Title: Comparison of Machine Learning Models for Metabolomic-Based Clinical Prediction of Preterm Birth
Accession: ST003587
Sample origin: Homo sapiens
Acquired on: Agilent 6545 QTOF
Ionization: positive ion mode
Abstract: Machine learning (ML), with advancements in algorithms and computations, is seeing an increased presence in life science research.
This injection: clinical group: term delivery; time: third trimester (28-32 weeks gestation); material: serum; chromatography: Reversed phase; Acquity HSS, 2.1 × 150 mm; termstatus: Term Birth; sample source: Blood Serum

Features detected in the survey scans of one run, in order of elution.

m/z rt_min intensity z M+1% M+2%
98.025 1.71 6.2e2 - - -
203.052 1.72 1.7e3 - - -
185.042 1.72 7.3e2 - - -
200.128 1.72 8.9e2 - - -
129.065 1.72 7.2e2 - - -
164.107 1.72 7.2e2 - - -
185.078 1.73 2.6e3 - - -
88.076 1.74 1.5e3 - - -
146.117 1.74 1.1e3 - - -
225.122 1.74 8.4e2 - - -
217.064 1.75 9.3e2 - - -
270.094 1.75 6.3e2 - - -
162.036 1.75 2.6e3 - - -
323.063 1.75 1.2e3 - - -
242.063 1.75 1.0e3 - - -
318.151 1.75 7.2e2 - - -
152.069 1.76 3.4e3 - - -
237.034 1.76 2.4e3 - - -
165.063 1.76 1.3e3 - - -
179.079 1.76 8.3e2 - - -
166.047 1.76 9.4e2 - - -
284.111 1.76 9.3e2 - - -
253.067 1.77 7.0e2 - - -
245.063 1.77 5.4e2 - - -
107.541 1.77 1.2e3 - - -
219.053 1.78 1.3e3 - - -
184.028 1.78 9.2e2 - - -
216.085 1.78 5.2e2 - - -
133.051 1.79 3.1e3 - - -
155.068 1.79 1.9e3 - - -
56.964 1.79 7.1e2 - - -
87.028 1.79 6.9e2 - - -
124.990 1.79 3.9e3 - - -
131.001 1.79 3.1e3 - - -
190.045 1.79 9.4e2 - - -
269.029 1.79 8.9e2 - - -
135.101 1.79 6.7e2 - - -
158.087 1.79 6.2e2 - - -
395.058 1.79 5.8e2 - - -
281.053 1.79 5.2e2 - - -
